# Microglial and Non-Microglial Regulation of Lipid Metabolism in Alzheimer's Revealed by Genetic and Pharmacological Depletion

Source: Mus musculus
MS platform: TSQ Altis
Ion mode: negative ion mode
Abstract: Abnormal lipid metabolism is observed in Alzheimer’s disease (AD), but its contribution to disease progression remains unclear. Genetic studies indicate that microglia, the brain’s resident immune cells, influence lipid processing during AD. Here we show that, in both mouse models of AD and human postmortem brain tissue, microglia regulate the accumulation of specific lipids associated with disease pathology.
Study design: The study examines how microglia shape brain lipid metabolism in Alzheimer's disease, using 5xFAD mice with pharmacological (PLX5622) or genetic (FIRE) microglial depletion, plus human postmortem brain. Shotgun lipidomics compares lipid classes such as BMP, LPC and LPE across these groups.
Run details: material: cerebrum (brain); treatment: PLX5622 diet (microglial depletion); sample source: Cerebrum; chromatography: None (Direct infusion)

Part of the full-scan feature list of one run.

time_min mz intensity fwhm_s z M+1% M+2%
0.77 908.5 4.3e4 23 - - -
0.77 953.4 4.2e4 7 - - -
0.77 963.6 3.0e4 34 - - -
0.77 638.5 2.7e4 7 - - -
0.77 844.1 2.6e4 4 - - -
0.77 683.8 2.5e4 11 - - -
0.77 911.6 2.4e4 22 - - -
0.79 827.3 4.7e4 8 - - -
0.79 906.2 4.3e4 6 - - -
0.79 724.0 4.1e4 9 - - -
0.79 561.3 4.0e4 11 - - -
0.79 993.2 3.3e4 5 - - -
0.79 924.5 3.2e4 10 - - -
0.79 934.2 2.2e4 7 - - -
0.79 664.7 2.1e4 6 - - -
0.80 814.3 4.1e4 11 - - -
0.80 553.5 3.9e4 11 - - -
0.80 895.3 3.9e4 14 - - -
0.80 695.9 2.6e4 13 - - -
0.80 959.2 2.6e4 7 - - -
0.82 717.8 4.6e4 13 - - -
0.82 814.7 4.6e4 31 - - -
0.82 507.5 2.9e4 9 - - -
0.82 629.7 1.3e4 11 - - -
0.84 594.3 3.6e4 12 - - -
0.84 995.0 3.5e4 6 1 58 -
0.84 760.0 3.3e4 10 - - -
0.84 552.0 3.2e4 9 - - -
0.84 936.3 2.6e4 7 - - -
0.84 910.2 2.4e4 11 - - -
0.84 663.9 1.6e4 10 - - -
0.85 822.6 4.8e4 22 - - -
0.85 933.2 4.2e4 8 - - -
0.85 574.3 4.2e4 22 - - -
0.85 681.5 4.0e4 21 - - -
0.85 900.6 3.7e4 6 - - -
0.85 852.8 3.6e4 8 - - -
0.85 902.3 3.5e4 15 - - -
0.85 626.7 2.3e4 5 - - -
0.87 853.4 4.5e4 15 - - -
0.87 971.4 4.2e4 28 - - -
0.87 538.4 3.6e4 11 - - -
0.87 924.9 3.3e4 6 - - -
0.87 928.2 3.0e4 8 - - -
0.87 620.9 2.9e4 8 - - -
0.89 920.5 5.2e4 12 - - -
0.89 647.4 4.4e4 34 - - -
0.89 960.5 2.8e4 37 - - -
0.90 714.4 4.2e4 40 - - -
0.90 985.4 3.6e4 25 - - -
0.92 870.2 2.8e4 4 - - -
0.92 968.3 2.5e4 9 - - -
0.92 655.8 1.8e4 6 - - -
0.94 947.7 2.9e4 41 - - -
0.94 557.9 2.1e4 10 - - -
